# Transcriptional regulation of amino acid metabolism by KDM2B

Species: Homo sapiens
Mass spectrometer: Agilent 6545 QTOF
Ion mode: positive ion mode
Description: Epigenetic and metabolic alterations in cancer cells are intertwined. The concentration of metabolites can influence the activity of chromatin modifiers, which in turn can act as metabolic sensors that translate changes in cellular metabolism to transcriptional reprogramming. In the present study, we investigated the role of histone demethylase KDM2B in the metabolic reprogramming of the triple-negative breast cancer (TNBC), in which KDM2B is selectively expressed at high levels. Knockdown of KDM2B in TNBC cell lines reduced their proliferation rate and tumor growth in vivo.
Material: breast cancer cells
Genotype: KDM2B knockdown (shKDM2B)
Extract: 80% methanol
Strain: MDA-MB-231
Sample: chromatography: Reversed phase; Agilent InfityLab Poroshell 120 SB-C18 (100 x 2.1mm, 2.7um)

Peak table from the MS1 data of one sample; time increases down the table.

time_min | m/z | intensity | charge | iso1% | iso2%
15.54 | 215.1820 | 4.2e5 | - | - | -
15.54 | 360.1500 | 1.5e5 | - | - | -
15.56 | 269.2100 | 3.4e5 | - | - | -
15.57 | 243.1945 | 5.7e5 | - | - | -
15.57 | 471.1070 | 2.7e5 | 1 | 33 | -
15.57 | 417.3471 | 2.5e5 | 1 | 29 | -
15.58 | 375.2178 | 3.9e5 | - | - | -
15.58 | 197.1894 | 1.5e5 | - | - | -
15.59 | 314.2680 | 1.5e5 | - | - | -
15.60 | 286.2365 | 5.3e5 | - | - | -
15.60 | 352.2473 | 3.3e5 | - | - | -
15.60 | 301.1399 | 2.8e5 | - | - | -
15.61 | 323.2320 | 4.4e5 | - | - | -
15.61 | 150.0264 | 2.9e5 | - | - | -
15.61 | 469.1277 | 1.6e5 | - | - | -
15.62 | 205.0854 | 1.0e6 | 1 | 12 | -
15.62 | 290.2314 | 3.2e5 | - | - | -
15.64 | 330.1686 | 1.1e6 | 1 | 20 | -
15.64 | 386.2319 | 3.4e5 | 1 | 30 | -
15.64 | 335.1242 | 2.1e5 | - | - | -
15.64 | 362.2526 | 1.8e5 | - | - | -
15.65 | 325.3204 | 7.2e5 | 1 | 27 | -
15.65 | 281.2467 | 1.9e5 | - | - | -
15.67 | 407.1259 | 7.8e5 | 1 | 18 | 11
15.67 | 306.1928 | 6.5e5 | - | - | -
15.67 | 315.1555 | 5.8e5 | 1 | 20 | -
15.67 | 264.1953 | 4.2e5 | - | - | -
15.67 | 366.2628 | 2.9e5 | - | - | -
15.67 | 251.1383 | 2.2e5 | - | - | -
15.67 | 394.2693 | 2.2e5 | - | - | -
15.67 | 391.1526 | 1.6e5 | - | - | -
15.68 | 284.2939 | 3.1e5 | - | - | -
15.68 | 371.3696 | 3.1e5 | - | - | -
15.68 | 380.2418 | 2.8e5 | - | - | -
15.68 | 548.2064 | 2.1e5 | 1 | 32 | -
15.68 | 376.2686 | 1.7e5 | - | - | -
15.68 | 211.2050 | 1.5e5 | - | - | -
15.69 | 269.2468 | 8.6e5 | 1 | 16 | -
15.69 | 116.1433 | 6.6e5 | - | - | -
15.69 | 104.1071 | 4.5e5 | - | - | -
15.69 | 507.1430 | 4.0e5 | 1 | 37 | -
15.69 | 286.2732 | 3.7e5 | - | - | -
15.71 | 443.1117 | 2.2e5 | - | - | -
15.71 | 289.2361 | 2.1e5 | - | - | -
15.72 | 83.0859 | 1.9e5 | - | - | -
15.73 | 335.2317 | 2.8e5 | - | - | -
15.73 | 303.2059 | 2.2e5 | - | - | -
15.73 | 300.2521 | 1.6e5 | - | - | -
15.76 | 288.2159 | 4.6e5 | - | - | -
15.76 | 469.1274 | 2.9e5 | 1 | 27 | -
15.78 | 241.2157 | 3.3e5 | - | - | -
15.78 | 330.2624 | 3.2e5 | - | - | -
15.78 | 163.1325 | 1.7e5 | - | - | -
15.79 | 281.2940 | 4.7e5 | 1 | 19 | -
15.79 | 261.1838 | 3.7e5 | - | - | -
15.79 | 461.0771 | 3.6e5 | 1 | 30 | 28
15.79 | 211.1688 | 1.6e5 | - | - | -
15.79 | 372.3096 | 1.6e5 | - | - | -
15.81 | 453.3671 | 2.0e5 | - | - | -
15.81 | 436.3257 | 1.7e5 | - | - | -
15.81 | 478.3367 | 1.7e5 | 1 | 34 | -
15.81 | 404.3000 | 1.5e5 | - | - | -
15.82 | 233.1889 | 2.4e5 | - | - | -
15.82 | 275.1055 | 2.2e5 | - | - | -
15.85 | 364.2944 | 1.1e6 | 1 | 20 | -
15.85 | 323.2316 | 1.1e6 | - | - | -
15.85 | 391.1306 | 8.9e5 | 1 | 18 | 9
15.85 | 289.1903 | 5.7e5 | - | - | -
15.85 | 163.1113 | 3.6e5 | - | - | -
15.85 | 308.2321 | 3.0e5 | - | - | -
15.85 | 375.1573 | 2.4e5 | - | - | -
15.85 | 350.2787 | 2.2e5 | - | - | -
15.85 | 203.1424 | 1.6e5 | - | - | -
15.86 | 378.2744 | 6.6e5 | 1 | 26 | -
15.86 | 369.1348 | 6.2e5 | 1 | 23 | 30
15.86 | 259.1658 | 4.4e5 | - | - | -
15.86 | 322.2479 | 4.3e5 | - | - | -
15.86 | 337.1083 | 4.1e5 | 1 | 19 | -
15.86 | 351.1240 | 3.8e5 | 1 | 18 | -
15.86 | 353.1623 | 3.7e5 | - | - | -
15.86 | 319.0980 | 1.4e5 | - | - | -
15.87 | 315.3065 | 1.9e5 | - | - | -
15.87 | 321.1650 | 1.5e5 | - | - | -
15.88 | 382.3151 | 3.2e5 | - | - | -
15.88 | 339.3445 | 1.8e5 | - | - | -
15.88 | 362.2525 | 1.7e5 | - | - | -
15.89 | 334.2210 | 2.4e5 | - | - | -
15.90 | 326.3774 | 1.2e6 | 1 | 25 | -
15.90 | 249.1841 | 7.9e5 | 1 | 17 | -
15.90 | 315.1946 | 6.6e5 | - | - | -
15.90 | 266.2106 | 2.6e5 | - | - | -
15.91 | 312.3248 | 9.0e5 | 1 | 24 | -
15.91 | 257.2102 | 5.7e5 | - | - | -
15.91 | 314.2681 | 3.9e5 | - | - | -
15.91 | 276.2162 | 2.5e5 | - | - | -
15.91 | 251.1997 | 2.1e5 | - | - | -
15.91 | 417.3202 | 2.0e5 | - | - | -
15.91 | 207.1736 | 1.9e5 | - | - | -
15.91 | 311.3049 | 1.5e5 | - | - | -
15.93 | 297.2412 | 6.2e5 | 1 | 20 | -
15.93 | 181.0376 | 6.1e5 | - | - | -
15.93 | 243.1945 | 4.5e5 | - | - | -
15.93 | 239.1995 | 3.1e5 | - | - | -
15.93 | 342.2994 | 2.0e5 | - | - | -
15.93 | 260.2213 | 1.8e5 | - | - | -
15.94 | 273.2053 | 3.8e5 | - | - | -
15.94 | 426.3410 | 2.6e5 | - | - | -
15.94 | 287.2207 | 1.9e5 | - | - | -
15.94 | 252.1587 | 1.4e5 | - | - | -
15.95 | 360.3613 | 1.3e6 | 1 | 24 | -
15.95 | 330.3361 | 3.8e5 | - | - | -
15.95 | 290.2312 | 1.6e5 | - | - | -
15.96 | 324.2157 | 1.8e5 | - | - | -
15.97 | 334.2935 | 2.0e5 | - | - | -
15.98 | 225.2207 | 7.4e5 | - | - | -
15.98 | 348.2736 | 3.4e5 | 1 | 21 | -
15.98 | 358.2940 | 3.0e5 | - | - | -
15.98 | 241.2263 | 3.0e5 | - | - | -
15.98 | 357.1711 | 2.7e5 | - | - | -
15.98 | 267.2673 | 2.5e5 | - | - | -
15.98 | 594.1586 | 2.3e5 | 1 | 34 | -
16.00 | 133.0792 | 1.1e6 | - | - | -
16.00 | 256.2262 | 8.7e5 | - | - | -
16.00 | 350.3403 | 5.8e5 | 1 | 21 | -
16.00 | 270.2417 | 3.1e5 | - | - | -
16.00 | 470.3681 | 2.8e5 | 1 | 22 | -
16.01 | 359.2575 | 1.9e5 | - | - | -
16.01 | 346.2574 | 1.8e5 | - | - | -
16.01 | 217.1943 | 1.4e5 | - | - | -
16.02 | 297.2886 | 8.1e5 | 1 | 19 | -
16.02 | 302.2317 | 6.9e5 | 1 | 16 | -
16.02 | 389.1109 | 5.4e5 | 1 | 31 | 21
16.02 | 233.1889 | 2.3e5 | - | - | -
16.02 | 334.2211 | 1.7e5 | - | - | -
16.03 | 304.2475 | 6.7e5 | 1 | 14 | -
16.03 | 315.2521 | 4.6e5 | - | - | -
16.03 | 406.1379 | 2.5e5 | 1 | 30 | -
16.03 | 514.3928 | 2.1e5 | 1 | 26 | -
16.03 | 301.2363 | 2.1e5 | - | - | -
16.04 | 287.2207 | 2.2e5 | - | - | -
16.06 | 346.3308 | 3.2e5 | 1 | 28 | -
16.06 | 241.2157 | 3.1e5 | - | - | -
16.06 | 284.1883 | 2.0e5 | - | - | -
16.06 | 394.1337 | 1.6e5 | - | - | -
16.07 | 313.2731 | 3.4e5 | - | - | -
16.07 | 385.1329 | 2.7e5 | - | - | -
16.07 | 558.4206 | 1.6e5 | - | - | -
16.08 | 335.2317 | 7.4e5 | - | - | -
16.08 | 303.2059 | 4.0e5 | - | - | -
16.08 | 380.2900 | 2.8e5 | - | - | -
16.08 | 344.3148 | 2.4e5 | - | - | -
16.08 | 90.0916 | 2.0e5 | - | - | -
16.09 | 269.2101 | 2.3e5 | - | - | -
16.10 | 299.3046 | 1.1e6 | - | - | -
16.10 | 253.2263 | 9.9e5 | 1 | 16 | -
16.10 | 444.3084 | 2.6e5 | - | - | -
16.10 | 236.1999 | 1.9e5 | - | - | -
16.11 | 441.1322 | 1.4e6 | 1 | 35 | 6
16.11 | 295.2256 | 3.9e5 | - | - | -
16.11 | 362.2895 | 2.9e5 | - | - | -
16.11 | 334.2573 | 1.4e5 | - | - | -
16.12 | 237.2206 | 3.8e5 | 1 | 20 | -
16.12 | 219.0466 | 3.7e5 | - | - | -
16.12 | 327.2518 | 2.1e5 | - | - | -
16.15 | 290.2677 | 9.1e5 | - | - | -
16.16 | 107.0493 | 1.2e6 | - | - | -
16.16 | 275.2211 | 1.7e5 | - | - | -
16.17 | 336.2267 | 1.4e6 | 1 | 17 | -
16.17 | 252.1948 | 9.9e5 | - | - | -
16.17 | 364.2580 | 6.9e5 | 1 | 20 | -
16.17 | 341.1824 | 4.3e5 | 1 | 16 | -
16.17 | 273.2417 | 3.7e5 | - | - | -
16.17 | 300.2888 | 2.1e5 | - | - | -
16.18 | 390.2847 | 2.5e5 | - | - | -
16.18 | 383.1265 | 2.2e5 | - | - | -
16.18 | 373.2571 | 2.1e5 | - | - | -
16.19 | 293.1738 | 7.0e5 | - | - | -
16.19 | 278.1744 | 6.1e5 | - | - | -
16.19 | 257.2103 | 4.5e5 | - | - | -
16.21 | 402.3569 | 3.2e5 | 1 | 27 | -
16.21 | 303.2304 | 1.9e5 | - | - | -
16.21 | 111.0804 | 1.8e5 | - | - | -
16.22 | 298.2731 | 6.4e5 | - | - | -
16.22 | 411.1221 | 2.9e5 | 1 | 30 | -
16.23 | 429.1117 | 5.8e5 | 1 | 28 | -
16.23 | 306.2632 | 4.7e5 | - | - | -
16.23 | 241.2263 | 3.6e5 | - | - | -
16.23 | 117.1022 | 2.5e5 | - | - | -
16.24 | 236.0734 | 5.5e5 | - | - | -
16.25 | 267.2424 | 5.3e5 | - | - | -
16.25 | 348.2521 | 3.5e5 | 1 | 30 | -
16.25 | 268.2626 | 1.8e5 | - | - | -
16.25 | 376.2831 | 1.5e5 | - | - | -
16.27 | 257.2464 | 3.2e5 | - | - | -
16.29 | 339.3354 | 6.1e5 | 1 | 24 | -
16.29 | 160.9896 | 1.4e5 | - | - | -
16.30 | 519.1424 | 2.8e5 | 1 | 39 | -
16.30 | 273.2055 | 2.1e5 | - | - | -
16.31 | 253.2153 | 1.2e6 | 1 | 18 | -
16.31 | 531.4071 | 3.0e5 | - | - | -
